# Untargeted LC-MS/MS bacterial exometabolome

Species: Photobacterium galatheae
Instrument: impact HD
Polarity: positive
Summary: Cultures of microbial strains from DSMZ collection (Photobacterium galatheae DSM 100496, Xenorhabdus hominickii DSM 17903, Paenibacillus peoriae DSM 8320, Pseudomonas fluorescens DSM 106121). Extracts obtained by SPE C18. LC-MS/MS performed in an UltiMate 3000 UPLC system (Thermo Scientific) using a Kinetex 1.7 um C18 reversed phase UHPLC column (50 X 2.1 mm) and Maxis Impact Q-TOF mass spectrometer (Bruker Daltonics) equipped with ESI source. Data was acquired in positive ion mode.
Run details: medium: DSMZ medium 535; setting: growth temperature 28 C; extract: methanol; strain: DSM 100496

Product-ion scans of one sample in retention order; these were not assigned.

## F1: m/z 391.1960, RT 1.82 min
357.191|85
355.174|197
309.166|216
307.151|324
248.127|86
231.118|111
230.115|999
216.099|390
212.103|211
198.085|130
164.075|140
150.057|104
148.989|177
86.049|95

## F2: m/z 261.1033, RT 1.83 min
261.104|101
188.079|90
155.047|299
154.040|371
147.009|67
136.039|564
119.009|91
116.945|84
113.029|161
108.010|89
107.006|999
98.931|132
91.008|85
70.014|88

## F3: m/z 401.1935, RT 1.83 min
335.082|49
316.101|77
286.125|56
241.095|71
215.114|109
188.046|54
187.042|539
160.047|80
159.043|999
142.012|46
116.030|410
110.029|53
72.030|168
70.013|53

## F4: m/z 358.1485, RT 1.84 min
353.089|80
336.080|171
335.078|999
318.070|78
317.066|335
314.064|62
277.013|89
197.101|447
163.045|72
134.007|147
104.990|74
87.992|58
86.049|389
83.996|208

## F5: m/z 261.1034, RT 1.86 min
261.104|103
188.078|61
155.047|300
154.040|412
147.009|68
136.039|579
119.009|114
116.945|61
113.030|167
108.010|83
107.006|999
98.931|93
91.008|56
70.014|98

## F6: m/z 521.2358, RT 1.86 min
263.109|13
262.107|170
261.103|999
233.105|51
155.048|65
136.039|104
107.006|28
70.013|25

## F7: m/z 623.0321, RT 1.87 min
623.032|999
558.013|296
541.004|91
540.003|788
477.982|301
475.987|175
457.975|45
455.980|128
415.965|120
413.968|106
393.960|146
351.947|64
331.939|76
289.926|40

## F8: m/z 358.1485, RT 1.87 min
336.079|135
335.077|999
317.066|273
299.055|86
277.008|65
210.999|57
198.102|62
197.102|425
163.043|80
134.007|206
129.026|68
104.991|62
86.049|255
83.996|171

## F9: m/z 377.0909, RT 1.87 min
375.053|185
335.075|222
334.039|232
333.039|999
292.969|318
261.101|197
238.980|121
212.968|160
197.100|647
136.039|179
134.009|136
129.064|252
110.030|145
86.048|431

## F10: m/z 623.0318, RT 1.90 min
623.032|999
558.014|237
541.007|83
540.003|773
477.984|291
475.986|163
457.976|44
455.980|127
415.962|103
413.967|95
393.960|165
351.949|61
331.939|78
289.926|45

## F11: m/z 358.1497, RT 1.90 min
353.086|73
336.079|125
335.077|999
318.070|53
317.066|402
198.105|61
197.100|412
163.042|68
141.030|70
134.008|174
116.946|55
98.930|56
86.049|310
83.996|205

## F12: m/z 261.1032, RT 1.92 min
261.104|94
188.078|60
155.047|272
154.040|399
153.032|55
147.009|69
136.039|643
119.009|107
113.030|176
108.010|61
107.006|999
98.931|92
98.015|65
70.014|92

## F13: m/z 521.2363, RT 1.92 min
263.110|18
262.107|177
261.103|999
233.106|45
155.048|56
154.040|13
137.042|10
136.039|105
107.006|28
70.014|20

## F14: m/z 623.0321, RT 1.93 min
623.032|999
558.013|288
541.005|86
540.003|834
477.983|315
475.989|178
455.982|133
415.963|109
413.966|111
393.960|144
377.089|55
351.948|70
335.078|67
331.940|90

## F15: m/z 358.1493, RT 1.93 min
353.089|40
336.082|113
335.078|999
317.067|319
299.055|50
197.101|349
134.007|89
129.027|51
116.946|36
115.993|46
104.990|41
98.931|58
86.049|220
83.997|139

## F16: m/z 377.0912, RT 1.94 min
375.055|72
335.079|144
335.045|94
334.041|188
333.040|999
315.029|71
292.969|122
261.102|93
208.972|71
197.101|136
134.008|84
129.062|78
110.028|74
86.048|73

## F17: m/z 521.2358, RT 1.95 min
263.109|21
262.106|160
261.103|999
233.106|37
155.048|60
154.039|14
147.009|12
137.041|12
136.039|108
107.006|29
70.013|23

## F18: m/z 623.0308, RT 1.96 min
623.032|999
558.015|297
541.006|79
540.003|805
478.981|45
477.984|307
475.987|200
455.979|155
415.964|128
413.968|118
393.960|174
351.946|62
335.079|83
331.939|64

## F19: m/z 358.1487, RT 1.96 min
353.088|49
336.081|187
335.077|999
317.065|341
299.054|86
211.003|57
198.103|44
197.101|267
134.006|87
116.945|50
104.990|45
98.930|99
86.049|277
83.996|109

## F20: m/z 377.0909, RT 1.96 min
335.076|93
334.043|178
333.040|999
315.029|106
240.968|108
238.979|61
226.989|56
208.976|62
197.102|106
151.015|65
136.039|85
134.007|103
110.028|104
86.049|71

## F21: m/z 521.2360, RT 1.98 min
263.109|16
262.107|166
261.103|999
233.105|34
155.047|53
154.040|13
147.009|12
137.042|13
136.039|130
107.006|27
70.013|22

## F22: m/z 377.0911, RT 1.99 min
335.079|92
334.043|196
333.039|999
315.026|63
240.967|139
226.988|53
222.955|64
212.964|55
208.974|71
197.102|87
196.962|55
151.016|61
136.039|69
86.049|52

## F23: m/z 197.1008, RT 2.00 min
197.102|385
169.103|208
154.040|999
150.934|680
134.958|134
132.921|622
124.073|166
116.945|256
100.031|204
98.931|413
98.015|162
90.902|159
72.029|159
70.013|316

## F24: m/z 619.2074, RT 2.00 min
558.016|340
540.003|952
477.984|333
475.988|187
455.982|155
393.959|181
378.094|179
377.091|773
359.079|395
336.081|160
335.078|999
317.066|256
197.101|252
134.008|167

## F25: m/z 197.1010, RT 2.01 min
197.101|370
169.103|224
154.040|999
153.033|146
150.935|373
141.103|127
134.958|115
132.921|321
124.073|285
116.945|200
98.931|281
98.016|199
72.029|135
70.013|396

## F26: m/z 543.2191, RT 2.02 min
336.080|19
335.078|127
317.065|25
301.101|15
285.092|25
284.091|162
283.087|999
281.084|31
280.079|310
261.103|109
245.090|12
155.047|19
136.038|30
107.006|16

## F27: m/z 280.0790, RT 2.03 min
280.080|303
261.103|626
247.039|213
229.024|268
211.005|247
194.989|317
176.977|292
155.047|664
154.039|433
136.038|999
134.960|368
116.945|421
107.006|808
98.931|839

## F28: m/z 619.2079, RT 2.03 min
558.015|266
540.003|726
477.984|266
475.990|149
455.981|137
415.964|109
393.959|143
378.094|167
377.092|795
359.079|452
336.081|157
335.077|999
317.066|275
134.008|113

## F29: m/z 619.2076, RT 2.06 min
558.015|315
540.003|747
477.984|300
475.988|159
455.982|135
393.961|149
378.095|148
377.091|827
359.079|453
336.081|172
335.078|999
317.066|269
197.101|112
134.008|125

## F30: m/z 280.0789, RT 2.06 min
280.081|192
261.104|625
247.038|157
233.105|158
194.991|216
176.976|267
155.048|347
154.040|409
152.972|151
136.038|999
134.960|176
116.945|395
107.006|523
98.930|806

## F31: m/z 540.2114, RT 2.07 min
408.678|12
342.152|14
335.078|57
317.062|10
301.100|21
284.089|101
283.087|999
282.076|12
281.084|35
280.079|508
262.106|12
261.103|86
245.090|11
232.098|12

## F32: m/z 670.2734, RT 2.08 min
668.291|12
667.310|13
413.080|19
412.201|15
410.145|18
409.183|16
408.677|41
358.160|29
335.077|26
282.077|18
281.081|82
280.079|999
261.104|108
187.082|13

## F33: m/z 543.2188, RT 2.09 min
335.078|67
301.101|22
285.093|23
284.091|184
283.087|999
280.079|152
262.108|17
261.103|58
197.103|12
86.051|11

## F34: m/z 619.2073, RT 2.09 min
558.015|384
540.002|999
477.983|349
475.987|158
455.980|146
415.963|120
393.960|213
377.091|609
359.081|318
336.081|137
335.078|811
317.066|217
197.101|121
134.007|118

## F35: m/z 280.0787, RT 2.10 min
280.081|197
261.104|503
229.024|207
194.989|368
176.977|386
158.964|212
155.048|377
154.042|388
152.973|262
136.038|999
134.959|474
116.946|641
107.007|502
98.930|992

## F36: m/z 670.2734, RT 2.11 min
667.302|90
493.249|51
475.231|80
409.181|101
408.676|249
358.161|181
321.148|54
315.122|54
297.114|41
281.080|90
280.079|999
261.104|144
226.099|42
156.043|42

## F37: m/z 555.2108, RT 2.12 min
378.095|127
377.091|559
359.079|266
336.081|151
335.078|999
332.108|71
331.102|86
317.066|263
314.095|50
313.091|43
299.054|67
298.101|92
296.083|48
197.100|53

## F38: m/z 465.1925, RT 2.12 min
279.118|64
267.057|74
261.103|82
235.095|34
187.043|65
180.085|70
159.044|186
156.043|38
137.042|82
136.039|999
129.062|35
119.008|41
116.030|165
110.029|41

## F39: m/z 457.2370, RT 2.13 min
455.219|17
263.108|16
262.107|160
261.103|999
233.105|43
198.104|56
197.101|448
169.103|27
155.048|70
154.040|21
147.009|18
136.039|178
107.006|42
70.013|28

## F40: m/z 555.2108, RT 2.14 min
378.095|98
377.092|566
360.083|65
359.081|277
336.080|163
335.077|999
332.107|125
331.103|145
317.066|281
314.098|75
313.091|58
299.054|54
298.100|88
197.101|63

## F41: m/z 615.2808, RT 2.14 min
615.281|273
377.091|44
369.165|209
351.155|124
335.077|50
248.093|139
247.089|999
240.112|153
222.099|51
209.066|75
181.067|44
150.023|89
129.064|132
70.014|48

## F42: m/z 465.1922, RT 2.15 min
279.116|83
267.058|42
261.102|36
197.102|33
187.043|72
180.083|98
159.044|196
156.044|43
137.042|111
136.039|999
129.064|34
119.009|41
116.030|180
110.029|67

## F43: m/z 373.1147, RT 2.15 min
333.039|999
331.105|779
313.095|421
212.987|355
197.101|392
194.972|509
176.959|305
134.960|291
129.064|504
116.945|427
110.029|336
98.931|797
86.049|356
84.033|342

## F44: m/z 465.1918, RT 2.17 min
279.115|75
261.102|34
253.110|28
188.043|31
187.042|68
180.083|102
159.044|167
156.044|77
137.042|98
136.039|999
119.009|37
116.029|162
110.029|44
70.013|36

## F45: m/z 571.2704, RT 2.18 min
375.053|219
367.151|102
334.044|69
333.039|382
286.085|182
269.077|76
268.073|317
261.103|88
258.088|93
240.075|70
188.082|100
187.079|999
156.045|81
110.029|70

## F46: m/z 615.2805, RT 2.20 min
615.281|248
466.224|42
369.165|180
351.154|112
286.123|47
249.088|54
248.093|130
247.090|999
240.112|144
222.099|62
209.066|73
181.067|47
150.024|91
129.064|137

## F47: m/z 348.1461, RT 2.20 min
205.074|311
173.099|52
158.067|89
157.064|999
136.038|45
116.030|453
113.030|55
112.034|83
110.029|79
104.010|122
101.027|270
83.996|55
74.009|48
70.014|52

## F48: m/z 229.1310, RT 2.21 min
183.121|45
181.066|43
168.048|55
158.062|218
157.052|41
143.036|110
130.027|73
120.040|68
110.029|55
103.004|46
86.050|106
84.033|102
71.016|47
70.013|999

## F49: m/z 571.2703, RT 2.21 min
568.269|83
375.054|171
367.149|133
340.109|72
333.040|197
286.085|142
268.073|325
261.104|116
258.088|75
253.072|103
188.081|75
187.079|999
156.042|74
110.029|176

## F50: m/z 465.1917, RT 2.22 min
429.177|68
428.174|267
283.148|74
232.096|82
230.117|88
214.082|175
196.071|79
187.042|126
180.081|68
159.044|194
137.043|103
136.039|999
116.030|272
110.030|78

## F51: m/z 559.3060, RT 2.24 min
444.239|344
331.148|175
325.172|400
298.081|496
230.090|528
217.093|271
213.062|204
212.078|310
197.101|328
187.116|194
136.025|999
116.030|220
101.027|332
86.049|171

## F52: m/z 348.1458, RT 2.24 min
205.074|348
173.097|62
160.045|57
158.067|75
157.064|999
129.065|51
116.030|500
113.029|51
112.034|92
110.029|114
104.009|170
101.027|270
74.010|62
70.013|72

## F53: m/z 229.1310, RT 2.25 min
229.130|55
183.119|32
181.069|95
170.038|40
158.063|80
153.068|34
146.023|41
130.027|38
125.032|147
120.042|41
110.029|73
86.048|115
84.033|56
70.013|999

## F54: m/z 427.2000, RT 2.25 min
391.175|276
373.164|179
344.155|184
343.153|999
244.074|146
217.098|275
216.098|968
198.085|416
182.089|135
180.073|163
150.057|740
129.065|129
110.030|156
70.013|114

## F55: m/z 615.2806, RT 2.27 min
615.281|253
466.222|47
369.166|185
358.130|41
351.153|101
249.086|53
248.092|147
247.090|999
240.112|159
222.100|62
209.066|77
181.067|48
150.024|85
129.064|122

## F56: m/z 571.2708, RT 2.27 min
367.151|140
339.153|86
287.089|48
286.086|301
269.077|68
268.073|468
258.088|139
240.075|102
188.082|108
187.079|999
185.026|115
110.029|47
72.030|48
70.013|46

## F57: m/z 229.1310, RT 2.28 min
227.114|27
182.071|57
181.067|664
154.073|19
153.068|347
153.031|71
151.054|19
126.035|51
125.032|999
114.051|21
110.029|37
84.032|49
83.997|86
70.014|445

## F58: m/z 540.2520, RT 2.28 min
456.207|314
379.177|239
361.164|640
343.151|228
341.137|433
313.139|815
280.101|231
262.087|249
234.111|346
216.098|999
198.085|196
150.057|194
136.038|293
116.030|223

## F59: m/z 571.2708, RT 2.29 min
385.161|39
367.150|132
339.153|74
287.090|43
286.086|286
269.076|60
268.073|466
258.088|129
240.076|115
188.082|100
187.079|999
185.026|99
72.029|56
70.013|59

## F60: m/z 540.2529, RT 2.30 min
456.207|310
379.175|207
361.164|647
343.151|286
341.137|467
313.140|926
280.101|252
262.088|252
234.110|364
216.098|999
198.085|242
150.057|245
136.039|286
116.030|210

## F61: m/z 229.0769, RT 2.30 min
227.116|24
182.071|59
181.067|633
170.037|11
154.073|22
153.068|274
153.032|39
126.035|56
125.032|999
104.010|13
98.015|13
86.012|26
83.997|72
70.013|103

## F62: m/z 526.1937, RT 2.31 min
379.117|553
361.105|519
339.669|295
298.078|227
258.088|480
247.134|265
240.075|722
222.062|357
221.104|423
145.992|595
136.025|355
129.064|326
120.040|999
110.029|224

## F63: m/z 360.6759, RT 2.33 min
289.141|208
251.129|164
235.096|166
226.095|173
223.132|136
181.031|128
176.088|186
166.030|177
156.043|178
129.064|897
116.030|711
110.029|999
84.033|176
70.013|138

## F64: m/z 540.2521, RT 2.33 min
456.206|355
379.177|284
362.168|243
361.164|995
343.152|267
341.137|514
313.139|999
298.113|226
280.100|684
234.111|259
216.098|870
198.086|361
136.038|218
116.030|228

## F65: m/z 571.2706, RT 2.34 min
367.150|138
343.027|67
339.153|76
286.086|309
268.074|442
258.088|147
240.077|107
188.083|91
187.079|999
185.027|105
181.069|75
116.030|77
110.029|113
72.030|73

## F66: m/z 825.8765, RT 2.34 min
704.415|112
703.412|304
453.741|44
293.089|46
292.086|369
275.076|137
274.073|999
256.061|76
215.029|47
204.060|132
197.017|98
187.079|54
186.047|76
167.002|121

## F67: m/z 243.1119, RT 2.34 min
197.102|193
181.067|332
134.959|51
132.065|127
130.030|49
129.027|94
125.032|128
116.945|81
98.932|118
95.015|69
86.049|558
85.000|54
84.033|52
83.996|999

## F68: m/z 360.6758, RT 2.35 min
289.141|165
251.130|118
235.096|142
226.095|171
181.031|98
176.088|196
166.029|125
156.044|174
129.064|709
116.030|602
110.029|999
84.033|242
83.996|130
70.013|135

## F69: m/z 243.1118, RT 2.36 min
197.101|157
181.068|340
132.065|157
129.064|41
129.027|163
125.032|111
110.031|36
98.930|83
95.016|61
87.052|54
86.049|735
84.032|42
83.996|999
70.014|37

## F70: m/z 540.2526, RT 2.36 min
456.206|253
379.176|268
362.167|223
361.164|919
343.152|267
341.136|391
314.142|230
313.139|999
298.112|381
280.100|865
262.087|193
216.098|565
198.085|414
136.038|194

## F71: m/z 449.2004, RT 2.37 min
287.142|279
269.130|999
251.118|280
249.102|286
221.104|947
203.076|344
185.063|727
175.077|512
174.045|395
157.064|190
141.030|166
130.048|342
116.030|590
104.009|410

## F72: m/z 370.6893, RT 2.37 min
314.143|360
269.103|244
227.079|516
199.081|878
197.101|188
185.099|999
175.088|859
156.042|219
129.065|309
116.030|299
110.029|313
86.049|650
84.032|184
70.013|467

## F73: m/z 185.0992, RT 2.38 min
169.026|52
157.100|78
140.979|121
140.072|58
128.019|264
114.049|153
112.993|283
112.070|347
97.021|61
86.049|999
84.993|79
84.032|55
71.993|85
69.018|96

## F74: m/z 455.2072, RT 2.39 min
229.078|40
216.117|123
215.114|999
213.062|58
195.049|76
181.067|69
169.102|78
167.050|87
129.064|67
116.030|38
110.029|39
102.011|42
83.997|91
70.013|150

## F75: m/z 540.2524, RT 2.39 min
456.207|246
379.175|242
361.164|859
343.151|256
341.137|404
314.142|223
313.139|999
302.118|282
298.112|399
280.100|924
216.098|355
198.085|405
136.038|200
116.030|202

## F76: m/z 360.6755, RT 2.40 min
358.179|152
289.140|209
253.108|159
251.131|135
235.098|161
181.067|138
156.043|293
129.064|999
116.030|776
110.029|925
86.049|213
84.033|213
83.996|203
70.013|230

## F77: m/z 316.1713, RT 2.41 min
174.102|74
173.098|999
159.079|33
156.043|25
149.025|47
129.065|28
128.069|130
117.033|27
116.030|581
110.029|47
87.008|26
86.049|399
84.033|33
70.013|80

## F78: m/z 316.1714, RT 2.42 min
174.101|73
173.098|999
159.080|36
156.043|28
149.025|60
129.066|46
128.068|119
117.034|35
116.030|682
110.030|64
104.991|37
86.049|379
84.033|31
70.013|113

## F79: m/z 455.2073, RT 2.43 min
229.077|356
216.118|121
215.114|999
213.063|82
195.050|87
181.067|782
167.049|102
129.064|158
116.030|91
110.029|127
102.011|83
86.050|82
83.997|93
70.014|204

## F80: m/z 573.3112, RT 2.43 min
325.162|50
315.177|58
307.149|67
297.163|116
279.152|68
249.139|37
234.111|125
231.075|60
217.099|40
216.098|228
214.101|117
213.098|999
198.086|61
116.030|65

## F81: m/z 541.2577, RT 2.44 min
539.291|712
361.165|535
313.139|651
302.119|999
298.112|368
280.100|589
212.114|377
198.085|308
197.102|333
173.098|245
169.102|248
156.044|268
155.047|228
116.030|574

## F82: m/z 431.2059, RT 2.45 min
298.124|163
270.125|143
229.131|227
203.040|500
197.101|290
185.027|334
175.041|496
157.028|212
155.084|143
129.028|211
116.030|990
111.998|193
86.049|999
70.013|121

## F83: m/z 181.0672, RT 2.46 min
181.068|999
154.072|13
153.068|184
153.034|17
151.052|12
139.964|9
126.036|36
125.032|841
114.015|9
98.015|52
97.030|26
83.997|48
70.013|135

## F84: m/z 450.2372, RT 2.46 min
396.204|295
378.192|457
366.191|556
283.111|226
269.131|222
261.103|284
253.098|840
249.103|152
230.115|999
221.104|318
212.103|192
207.087|145
164.075|209
86.049|144

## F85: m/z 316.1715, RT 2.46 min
181.068|62
174.101|77
173.098|999
149.026|121
129.063|48
128.068|121
116.030|646
110.029|90
104.990|58
87.054|41
87.009|50
86.050|440
72.030|36
70.013|108

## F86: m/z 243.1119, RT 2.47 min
197.101|97
181.068|109
152.073|30
133.068|19
132.064|187
130.048|20
125.032|50
98.931|43
95.016|19
87.052|20
86.049|768
85.000|30
84.034|30
83.997|999

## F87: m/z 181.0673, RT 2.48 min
181.068|923
166.978|19
157.979|38
153.069|116
139.966|34
139.014|16
126.036|62
125.032|999
114.014|27
110.933|18
98.016|56
97.033|30
83.997|89
70.014|141

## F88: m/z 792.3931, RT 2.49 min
552.265|55
551.263|298
550.260|999
436.194|130
435.191|581
418.183|51
417.180|216
408.198|29
407.195|155
389.183|50
323.104|39
322.100|253
304.088|82
235.060|64

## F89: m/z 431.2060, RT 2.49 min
298.123|124
270.125|135
229.131|182
205.056|152
203.040|418
197.101|369
185.027|264
175.040|421
159.045|137
157.028|151
128.068|154
116.030|905
111.998|168
86.049|999

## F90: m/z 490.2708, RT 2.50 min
406.225|158
329.193|179
312.185|145
311.181|642
293.169|155
291.154|281
265.172|141
263.156|515
234.111|343
230.116|332
217.101|132
216.098|999
212.103|422
198.085|237

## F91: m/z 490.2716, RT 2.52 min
406.225|184
339.179|131
329.194|183
311.181|609
293.169|191
291.154|347
263.156|663
234.111|371
230.115|257
216.098|999
212.103|443
198.085|212
150.057|145
116.030|129
